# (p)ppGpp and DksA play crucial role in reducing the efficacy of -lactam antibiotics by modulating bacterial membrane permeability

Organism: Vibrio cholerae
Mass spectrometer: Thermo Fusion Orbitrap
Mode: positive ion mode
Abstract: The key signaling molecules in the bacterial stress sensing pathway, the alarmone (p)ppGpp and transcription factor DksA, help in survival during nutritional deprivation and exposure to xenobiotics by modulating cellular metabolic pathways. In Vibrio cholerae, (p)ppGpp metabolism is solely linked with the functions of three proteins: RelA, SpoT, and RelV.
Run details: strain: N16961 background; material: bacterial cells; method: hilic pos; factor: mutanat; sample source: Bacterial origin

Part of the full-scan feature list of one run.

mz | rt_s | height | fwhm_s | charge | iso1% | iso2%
458.770 | 427 | 1.8e4 | 7 | - | - | -
536.784 | 427 | 1.8e4 | 7 | - | - | -
574.740 | 427 | 1.7e4 | 7 | - | - | -
316.803 | 427 | 1.7e4 | 7 | - | - | -
608.737 | 427 | 1.6e4 | 7 | - | - | -
556.766 | 427 | 1.5e4 | 9 | - | - | -
312.845 | 427 | 1.5e4 | 7 | - | - | -
710.672 | 427 | 1.5e4 | 7 | - | - | -
317.115 | 427 | 1.5e4 | 14 | - | - | -
357.240 | 427 | 1.4e4 | 12 | - | - | -
646.675 | 427 | 1.4e4 | 7 | - | - | -
546.737 | 427 | 1.3e4 | 7 | - | - | -
546.718 | 427 | 1.1e4 | 7 | - | - | -
201.089 | 427 | 1.0e4 | 11 | - | - | -
512.874 | 429 | 7.4e4 | 9 | - | - | -
294.880 | 429 | 5.5e4 | 7 | - | - | -
138.919 | 429 | 5.0e4 | 11 | - | - | -
634.742 | 429 | 4.4e4 | 9 | - | - | -
654.743 | 429 | 4.4e4 | 7 | - | - | -
474.802 | 429 | 4.2e4 | 7 | - | - | -
770.675 | 429 | 4.1e4 | 7 | - | - | -
336.853 | 429 | 3.8e4 | 7 | - | - | -
610.851 | 429 | 3.6e4 | 7 | - | - | -
610.717 | 429 | 3.5e4 | 7 | - | - | -
752.720 | 429 | 3.4e4 | 7 | - | - | -
624.750 | 429 | 3.2e4 | 7 | - | - | -
483.076 | 429 | 2.5e4 | 12 | - | - | -
235.877 | 429 | 2.3e4 | 7 | - | - | -
137.367 | 429 | 2.3e4 | 9 | - | - | -
514.872 | 429 | 2.3e4 | 7 | - | - | -
136.515 | 429 | 2.3e4 | 9 | - | - | -
294.929 | 429 | 2.2e4 | 12 | - | - | -
136.920 | 429 | 2.0e4 | 9 | - | - | -
289.141 | 429 | 2.0e4 | 14 | - | - | -
708.674 | 429 | 1.7e4 | 7 | - | - | -
334.815 | 429 | 1.7e4 | 7 | - | - | -
612.696 | 429 | 1.5e4 | 9 | - | - | -
548.698 | 429 | 1.2e4 | 9 | - | - | -
338.851 | 429 | 1.2e4 | 7 | - | - | -
746.631 | 429 | 1.1e4 | 7 | - | - | -
436.809 | 429 | 1.1e4 | 7 | - | - | -
454.832 | 430 | 6.9e4 | 9 | - | - | -
231.099 | 430 | 6.4e4 | 14 | - | - | -
552.809 | 430 | 3.0e4 | 9 | - | - | -
456.831 | 430 | 2.8e4 | 7 | - | - | -
470.864 | 430 | 2.4e4 | 9 | - | - | -
400.882 | 430 | 2.1e4 | 9 | - | - | -
554.789 | 430 | 1.6e4 | 9 | - | - | -
343.225 | 430 | 9.6e3 | 14 | - | - | -
496.901 | 434 | 6.3e4 | 7 | - | - | -
586.891 | 436 | 7.0e4 | 16 | - | - | -
142.948 | 436 | 6.6e4 | 9 | - | - | -
202.943 | 436 | 6.4e4 | 18 | - | - | -
164.930 | 436 | 6.3e4 | 19 | - | - | -
520.920 | 436 | 5.7e4 | 16 | - | - | -
82.945 | 436 | 3.5e4 | 18 | - | - | -
294.939 | 436 | 3.0e4 | 16 | - | - | -
832.901 | 438 | 7.8e4 | 9 | - | - | -
574.910 | 438 | 7.5e4 | 12 | - | - | -
80.948 | 438 | 7.4e4 | 19 | - | - | -
810.918 | 438 | 7.1e4 | 14 | - | - | -
686.436 | 438 | 7.0e4 | 11 | - | - | -
646.912 | 438 | 6.7e4 | 14 | - | - | -
438.916 | 438 | 6.7e4 | 10 | - | - | -
602.922 | 438 | 6.3e4 | 11 | - | - | -
502.940 | 438 | 5.9e4 | 11 | - | - | -
624.930 | 438 | 5.8e4 | 14 | - | - | -
267.831 | 438 | 5.7e4 | 12 | - | - | -
719.929 | 438 | 5.6e4 | 11 | - | - | -
187.027 | 438 | 4.7e4 | 9 | - | - | -
801.932 | 438 | 4.7e4 | 11 | - | - | -
246.933 | 438 | 4.7e4 | 16 | - | - | -
186.318 | 438 | 3.8e4 | 12 | - | - | -
788.937 | 438 | 3.7e4 | 14 | - | - | -
492.943 | 438 | 3.7e4 | 14 | - | - | -
482.943 | 438 | 3.5e4 | 14 | - | - | -
563.432 | 438 | 3.5e4 | 11 | 2 | 102 | -
780.421 | 438 | 3.3e4 | 11 | - | - | -
328.936 | 438 | 3.1e4 | 14 | - | - | -
162.951 | 438 | 2.9e4 | 16 | - | - | -
104.981 | 438 | 2.7e4 | 16 | - | - | -
551.939 | 438 | 2.4e4 | 7 | - | - | -
950.964 | 439 | 7.8e4 | 12 | - | - | -
697.916 | 439 | 7.7e4 | 7 | - | - | -
779.918 | 439 | 7.7e4 | 11 | - | - | -
551.451 | 439 | 7.6e4 | 11 | - | - | -
514.925 | 439 | 6.7e4 | 14 | - | - | -
625.945 | 439 | 6.6e4 | 11 | - | - | -
255.157 | 439 | 6.4e4 | 19 | - | - | -
584.944 | 439 | 6.0e4 | 11 | - | - | -
567.949 | 439 | 5.9e4 | 9 | - | - | -
432.922 | 439 | 5.6e4 | 14 | - | - | -
543.942 | 439 | 5.5e4 | 11 | - | - | -
861.921 | 439 | 5.4e4 | 11 | - | - | -
768.439 | 439 | 5.1e4 | 9 | - | - | -
868.961 | 439 | 4.9e4 | 12 | - | - | -
794.923 | 439 | 4.7e4 | 11 | - | - | -
645.434 | 439 | 4.5e4 | 11 | 2 | 114 | -
706.933 | 439 | 4.4e4 | 14 | - | - | -
712.921 | 439 | 4.2e4 | 12 | - | - | -
630.917 | 439 | 3.7e4 | 12 | - | - | -
604.433 | 439 | 3.7e4 | 11 | - | - | -
434.984 | 439 | 2.9e4 | 12 | - | - | -
469.448 | 439 | 2.7e4 | 9 | - | - | -
972.946 | 441 | 8.0e4 | 11 | - | - | -
678.930 | 441 | 7.9e4 | 12 | - | - | -
707.949 | 441 | 7.4e4 | 11 | - | - | -
760.932 | 441 | 7.4e4 | 12 | - | - | -
934.969 | 441 | 7.3e4 | 11 | - | - | -
561.483 | 441 | 7.3e4 | 9 | - | - | -
520.482 | 441 | 7.2e4 | 9 | - | - | -
789.951 | 441 | 7.1e4 | 9 | - | - | -
931.944 | 441 | 6.9e4 | 9 | - | - | -
666.946 | 441 | 6.7e4 | 11 | - | - | -
838.462 | 441 | 6.5e4 | 7 | - | - | -
820.920 | 441 | 6.2e4 | 11 | - | - | -
871.954 | 441 | 6.2e4 | 9 | - | - | -
842.935 | 441 | 6.2e4 | 11 | - | - | -
602.485 | 441 | 6.1e4 | 7 | - | - | -
502.971 | 441 | 5.7e4 | 12 | - | - | -
270.174 | 441 | 5.6e4 | 12 | - | - | -
809.441 | 441 | 5.5e4 | 9 | 2 | 156 | -
410.957 | 441 | 5.3e4 | 12 | - | - | -
649.952 | 441 | 5.2e4 | 9 | - | - | -
982.979 | 441 | 4.6e4 | 7 | - | - | -
270.978 | 441 | 4.3e4 | 14 | - | - | -
573.464 | 441 | 4.3e4 | 11 | - | - | -
526.947 | 441 | 4.2e4 | 11 | - | - | -
568.980 | 441 | 4.0e4 | 7 | - | - | -
598.990 | 441 | 3.6e4 | 12 | - | - | -
269.049 | 441 | 3.5e4 | 7 | - | - | -
850.442 | 441 | 3.5e4 | 9 | - | - | -
743.935 | 441 | 3.5e4 | 9 | - | - | -
532.463 | 441 | 3.3e4 | 9 | - | - | -
486.976 | 441 | 3.3e4 | 11 | - | - | -
859.974 | 443 | 7.7e4 | 7 | - | - | -
960.965 | 443 | 7.6e4 | 9 | - | - | -
486.488 | 443 | 7.2e4 | 7 | - | - | -
795.010 | 443 | 6.8e4 | 7 | - | - | -
742.967 | 443 | 6.7e4 | 12 | - | - | -
637.971 | 443 | 6.0e4 | 9 | - | - | -
643.487 | 443 | 5.7e4 | 7 | - | - | -
576.479 | 443 | 4.9e4 | 11 | - | - | -
879.463 | 443 | 4.8e4 | 9 | - | - | -
719.974 | 443 | 4.6e4 | 7 | - | - | -
830.952 | 443 | 4.6e4 | 11 | - | - | -
328.954 | 443 | 4.3e4 | 12 | - | - | -
920.466 | 443 | 4.3e4 | 7 | - | - | -
912.955 | 443 | 4.0e4 | 7 | - | - | -
404.973 | 443 | 4.0e4 | 11 | - | - | -
104.979 | 443 | 3.8e4 | 16 | - | - | -
737.471 | 443 | 3.7e4 | 7 | - | - | -
492.960 | 443 | 3.4e4 | 11 | - | - | -
322.970 | 443 | 3.1e4 | 12 | - | - | -
527.978 | 443 | 3.0e4 | 11 | - | - | -
555.000 | 443 | 3.0e4 | 11 | - | - | -
269.256 | 443 | 2.9e4 | 12 | - | - | -
833.966 | 445 | 7.1e4 | 9 | - | - | -
858.994 | 445 | 7.0e4 | 7 | - | - | -
269.052 | 445 | 7.0e4 | 14 | - | - | -
874.968 | 445 | 5.9e4 | 7 | - | - | -
516.967 | 445 | 5.6e4 | 14 | - | - | -
882.955 | 445 | 5.4e4 | 14 | - | - | -
215.125 | 445 | 5.3e4 | 25 | - | - | -
535.477 | 445 | 4.8e4 | 7 | - | - | -
467.102 | 445 | 4.6e4 | 18 | - | - | -
187.026 | 445 | 4.3e4 | 9 | - | - | -
598.969 | 445 | 4.3e4 | 14 | - | - | -
699.483 | 445 | 3.1e4 | 9 | - | - | -
891.444 | 445 | 2.9e4 | 9 | 2 | 111 | -
517.935 | 446 | 7.8e4 | 14 | - | - | -
652.920 | 446 | 6.7e4 | 14 | - | - | -
734.923 | 446 | 5.8e4 | 14 | - | - | -
824.913 | 446 | 4.7e4 | 14 | - | - | -
203.973 | 446 | 4.3e4 | 7 | - | - | -
382.949 | 448 | 7.0e4 | 7 | - | - | -
348.926 | 448 | 6.8e4 | 5 | - | - | -
414.898 | 448 | 6.0e4 | 5 | - | - | -
332.895 | 448 | 5.1e4 | 7 | - | - | -
132.905 | 448 | 5.1e4 | 5 | - | - | -
324.908 | 448 | 3.2e4 | 5 | - | - | -
290.884 | 450 | 6.8e4 | 5 | - | - | -
146.926 | 450 | 5.0e4 | 9 | - | - | -
334.874 | 450 | 4.2e4 | 7 | - | - | -
356.856 | 450 | 2.9e4 | 5 | - | - | -
273.167 | 450 | 2.2e4 | 12 | - | - | -
284.889 | 450 | 2.2e4 | 11 | - | - | -
220.941 | 450 | 1.8e4 | 7 | - | - | -
324.882 | 450 | 1.3e4 | 7 | - | - | -
308.850 | 452 | 4.7e4 | 9 | - | - | -
242.879 | 452 | 4.0e4 | 11 | - | - | -
306.858 | 452 | 2.0e4 | 11 | - | - | -
282.897 | 452 | 1.9e4 | 12 | - | - | -
180.978 | 452 | 1.8e4 | 12 | - | - | -
218.917 | 452 | 1.8e4 | 12 | - | - | -
348.869 | 452 | 1.6e4 | 11 | - | - | -
430.789 | 452 | 1.2e4 | 5 | - | - | -
558.831 | 452 | 9.7e3 | 5 | - | - | -
368.806 | 452 | 9.4e3 | 9 | - | - | -
434.830 | 452 | 8.6e3 | 7 | - | - | -
286.868 | 452 | 8.3e3 | 7 | - | - | -
532.808 | 452 | 7.9e3 | 11 | - | - | -
408.807 | 452 | 6.4e3 | 11 | - | - | -
266.866 | 453 | 4.5e4 | 12 | - | - | -
324.824 | 453 | 3.0e4 | 12 | - | - | -
300.837 | 453 | 1.9e4 | 9 | - | - | -
202.886 | 453 | 1.7e4 | 12 | - | - | -
260.845 | 453 | 1.6e4 | 14 | - | - | -
350.848 | 453 | 1.5e4 | 9 | - | - | -
433.242 | 453 | 1.4e4 | 129 | - | - | -
302.834 | 453 | 1.2e4 | 9 | - | - | -
326.822 | 453 | 1.2e4 | 12 | - | - | -
271.131 | 453 | 1.1e4 | 214 | - | - | -
300.202 | 453 | 1.1e4 | 69 | - | - | -
470.807 | 453 | 1.1e4 | 12 | - | - | -
382.783 | 453 | 1.1e4 | 12 | - | - | -
364.817 | 453 | 9.7e3 | 11 | - | - | -
98.919 | 453 | 9.6e3 | 60 | - | - | -
260.850 | 453 | 9.3e3 | 25 | - | - | -
554.790 | 453 | 8.0e3 | 9 | - | - | -
242.284 | 453 | 7.9e3 | 21 | - | - | -
364.843 | 453 | 7.3e3 | 14 | - | - | -
268.864 | 453 | 6.9e3 | 20 | - | - | -
328.866 | 453 | 6.5e3 | 18 | - | - | -
528.766 | 453 | 6.4e3 | 7 | - | - | -
406.827 | 453 | 6.2e3 | 7 | - | - | -
169.037 | 453 | 6.2e3 | 20 | - | - | -
125.071 | 453 | 5.9e3 | 7 | - | - | -
444.783 | 453 | 5.4e3 | 11 | - | - | -
200.894 | 455 | 3.7e4 | 20 | - | - | -
96.922 | 455 | 2.7e4 | 66 | - | - | -
258.853 | 455 | 2.7e4 | 21 | - | - | -
111.055 | 455 | 1.4e4 | 80 | - | - | -
316.811 | 455 | 1.4e4 | 20 | - | - | -
300.863 | 455 | 1.3e4 | 23 | - | - | -
366.822 | 455 | 1.1e4 | 16 | - | - | -
278.816 | 455 | 1.1e4 | 20 | - | - | -
336.775 | 455 | 1.1e4 | 18 | - | - | -
322.832 | 455 | 9.8e3 | 16 | - | - | -
243.027 | 455 | 8.4e3 | 66 | - | - | -
194.873 | 455 | 7.8e3 | 20 | - | - | -
400.754 | 455 | 7.8e3 | 28 | - | - | -
586.738 | 455 | 7.0e3 | 14 | - | - | -
204.098 | 455 | 6.9e3 | 11 | - | - | -
380.791 | 455 | 6.9e3 | 14 | - | - | -
242.905 | 455 | 6.6e3 | 20 | - | - | -
108.056 | 455 | 6.4e3 | 73 | - | - | -
384.780 | 455 | 6.4e3 | 11 | - | - | -
548.781 | 455 | 6.0e3 | 16 | - | - | -
386.825 | 455 | 5.6e3 | 12 | - | - | -
320.800 | 455 | 5.3e3 | 7 | - | - | -
180.904 | 457 | 3.0e4 | 14 | - | - | -
215.223 | 457 | 2.4e4 | 188 | - | - | -
473.265 | 457 | 1.3e4 | 165 | - | - | -
274.274 | 457 | 1.1e4 | 67 | - | - | -
234.891 | 457 | 9.5e3 | 28 | - | - | -
318.809 | 457 | 9.5e3 | 18 | - | - | -
318.803 | 457 | 8.2e3 | 9 | - | - | -
486.781 | 457 | 6.7e3 | 16 | - | - | -
195.122 | 457 | 5.8e3 | 9 | - | - | -
202.892 | 457 | 5.5e3 | 23 | - | - | -
276.819 | 459 | 2.1e4 | 21 | - | - | -
131.118 | 459 | 1.8e4 | 16 | - | - | -
340.798 | 459 | 1.8e4 | 28 | - | - | -
231.099 | 459 | 1.5e4 | 270 | - | - | -
358.980 | 459 | 1.4e4 | 191 | - | - | -
127.123 | 459 | 1.3e4 | 43 | - | - | -
334.777 | 459 | 8.9e3 | 21 | - | - | -
398.757 | 459 | 8.2e3 | 16 | - | - | -
376.775 | 459 | 5.4e3 | 23 | - | - | -
424.781 | 459 | 5.3e3 | 16 | - | - | -
162.900 | 460 | 3.2e4 | 46 | - | - | -
282.840 | 460 | 2.6e4 | 32 | - | - | -
332.785 | 460 | 1.4e4 | 34 | - | - | -
334.782 | 460 | 1.1e4 | 28 | - | - | -
399.145 | 460 | 1.0e4 | 27 | - | - | -
123.092 | 460 | 8.0e3 | 46 | - | - | -
298.871 | 460 | 6.7e3 | 30 | - | - | -
374.796 | 460 | 6.5e3 | 16 | - | - | -
502.755 | 460 | 5.8e3 | 12 | - | - | -
268.805 | 460 | 5.4e3 | 43 | - | - | -
393.286 | 462 | 2.6e4 | 401 | - | - | -
274.826 | 462 | 2.0e4 | 39 | - | - | -
216.868 | 462 | 1.7e4 | 108 | - | - | -
294.790 | 462 | 1.3e4 | 57 | - | - | -
342.796 | 462 | 8.9e3 | 23 | - | - | -
238.863 | 462 | 8.3e3 | 23 | - | - | -
289.237 | 462 | 7.5e3 | 18 | - | - | -
318.816 | 462 | 7.5e3 | 57 | - | - | -
204.226 | 462 | 7.3e3 | 69 | - | - | -
416.728 | 462 | 6.9e3 | 16 | - | - | -
564.756 | 462 | 6.3e3 | 20 | - | - | -
560.714 | 462 | 5.6e3 | 18 | - | - | -
356.830 | 462 | 5.5e3 | 28 | - | - | -
292.793 | 464 | 2.0e4 | 48 | - | - | -
218.860 | 464 | 1.4e4 | 34 | - | - | -
316.837 | 464 | 1.3e4 | 44 | - | - | -
356.772 | 464 | 1.3e4 | 48 | - | - | -
352.748 | 464 | 1.1e4 | 30 | - | - | -
261.037 | 464 | 9.8e3 | 35 | - | - | -
138.066 | 464 | 9.8e3 | 113 | - | - | -
276.824 | 464 | 8.7e3 | 39 | - | - | -
312.795 | 464 | 6.8e3 | 32 | - | - | -
116.053 | 464 | 6.3e3 | 174 | - | - | -
414.731 | 464 | 6.0e3 | 41 | - | - | -
136.062 | 466 | 3.9e4 | 749 | - | - | -
156.077 | 466 | 2.0e4 | 80 | - | - | -
112.051 | 466 | 1.4e4 | 523 | - | - | -
350.751 | 466 | 9.6e3 | 37 | - | - | -
284.838 | 466 | 6.9e3 | 21 | - | - | -
112.076 | 466 | 6.0e3 | 144 | - | - | -
318.835 | 466 | 5.7e3 | 32 | - | - | -
487.219 | 466 | 5.5e3 | 138 | - | - | -
536.687 | 466 | 5.3e3 | 20 | - | - | -
148.060 | 467 | 1.3e4 | 105 | - | - | -
416.215 | 467 | 1.1e4 | 112 | - | - | -
210.847 | 467 | 9.8e3 | 35 | - | - | -
350.757 | 467 | 8.4e3 | 51 | - | - | -
402.799 | 467 | 7.4e3 | 18 | - | - | -
282.279 | 467 | 6.8e3 | 101 | - | - | -
538.732 | 467 | 6.0e3 | 32 | - | - | -
394.347 | 467 | 5.2e3 | 103 | - | - | -
290.800 | 469 | 1.7e4 | 366 | - | - | -
141.139 | 469 | 1.4e4 | 14 | - | - | -
348.759 | 469 | 1.2e4 | 51 | - | - | -
254.837 | 469 | 1.1e4 | 35 | - | - | -
263.249 | 469 | 7.2e3 | 27 | - | - | -
390.770 | 469 | 7.0e3 | 57 | - | - | -
518.729 | 469 | 5.6e3 | 37 | - | - | -
86.097 | 469 | 5.6e3 | 270 | - | - | -
227.223 | 469 | 5.2e3 | 140 | - | - | -
158.922 | 471 | 1.9e4 | 67 | - | - | -
152.888 | 471 | 7.3e3 | 83 | - | - | -
289.141 | 471 | 6.6e3 | 263 | - | - | -
300.812 | 471 | 6.2e3 | 168 | - | - | -
270.803 | 471 | 5.4e3 | 23 | - | - | -
426.681 | 471 | 5.2e3 | 37 | - | - | -
203.223 | 473 | 4.3e4 | 719 | - | - | -
358.770 | 473 | 7.6e3 | 34 | - | - | -
278.064 | 473 | 7.6e3 | 41 | - | - | -
392.749 | 473 | 7.1e3 | 57 | - | - | -
74.060 | 475 | 2.7e4 | 229 | - | - | -
284.779 | 475 | 8.8e3 | 64 | - | - | -
576.688 | 475 | 6.5e3 | 30 | - | - | -
450.707 | 475 | 6.2e3 | 21 | - | - | -
360.709 | 475 | 6.1e3 | 223 | - | - | -
392.767 | 475 | 5.9e3 | 87 | - | - | -
86.060 | 475 | 5.8e3 | 34 | - | - | -
75.055 | 475 | 5.7e3 | 44 | - | - | -
247.165 | 475 | 5.6e3 | 25 | - | - | -
89.107 | 476 | 4.0e4 | 32 | - | - | -
366.725 | 476 | 1.2e4 | 69 | - | - | -
328.769 | 476 | 8.8e3 | 55 | - | - | -
298.814 | 478 | 1.7e4 | 106 | - | - | -
320.975 | 480 | 7.0e3 | 51 | - | - | -
330.766 | 480 | 6.8e3 | 96 | - | - | -
255.232 | 480 | 5.8e3 | 43 | - | - | -
196.878 | 482 | 3.3e4 | 112 | - | - | -
415.212 | 482 | 3.2e4 | 206 | - | - | -
368.722 | 482 | 1.2e4 | 69 | - | - | -
298.993 | 482 | 1.1e4 | 62 | - | - | -
306.787 | 482 | 6.9e3 | 101 | - | - | -
370.720 | 482 | 6.6e3 | 89 | - | - | -
272.808 | 482 | 6.3e3 | 154 | - | - | -
554.706 | 482 | 6.2e3 | 82 | - | - | -
404.699 | 482 | 5.9e3 | 55 | - | - | -
492.705 | 483 | 5.3e3 | 82 | - | - | -
592.662 | 483 | 5.2e3 | 28 | - | - | -
133.134 | 485 | 9.6e3 | 37 | - | - | -
332.811 | 485 | 8.7e3 | 99 | - | - | -
432.238 | 487 | 5.0e4 | 197 | - | - | -
270.810 | 489 | 1.3e4 | 89 | - | - | -
130.050 | 489 | 5.3e3 | 90 | - | - | -
234.834 | 491 | 1.6e4 | 209 | - | - | -
297.058 | 491 | 1.0e4 | 181 | - | - | -
351.330 | 491 | 6.9e3 | 25 | - | - | -
198.876 | 491 | 6.5e3 | 94 | - | - | -
263.249 | 492 | 9.8e3 | 32 | - | - | -
72.081 | 494 | 6.2e4 | 147 | - | - | -
194.118 | 494 | 4.2e4 | 774 | - | - | -
308.784 | 494 | 5.5e3 | 135 | - | - | -
132.102 | 496 | 1.4e4 | 415 | - | - | -
250.865 | 496 | 1.1e4 | 207 | - | - | -
176.894 | 496 | 5.5e3 | 172 | - | - | -
372.746 | 498 | 9.6e3 | 78 | - | - | -
346.741 | 498 | 9.1e3 | 51 | - | - | -
161.129 | 498 | 5.4e3 | 11 | - | - | -
406.744 | 499 | 7.1e3 | 66 | - | - | -
134.081 | 499 | 5.8e3 | 48 | - | - | -
544.656 | 499 | 5.2e3 | 51 | - | - | -
610.633 | 499 | 5.2e3 | 60 | - | - | -
212.852 | 501 | 3.4e4 | 82 | - | - | -
174.160 | 501 | 5.8e3 | 103 | - | - | -
144.102 | 501 | 5.3e3 | 37 | - | - | -
133.097 | 503 | 1.3e4 | 14 | - | - | -
286.777 | 503 | 9.1e3 | 57 | - | - | -
195.123 | 503 | 8.9e3 | 30 | - | - | -
360.978 | 503 | 7.1e3 | 158 | - | - | -
444.652 | 503 | 6.9e3 | 37 | - | - | -
542.611 | 503 | 5.6e3 | 48 | - | - | -
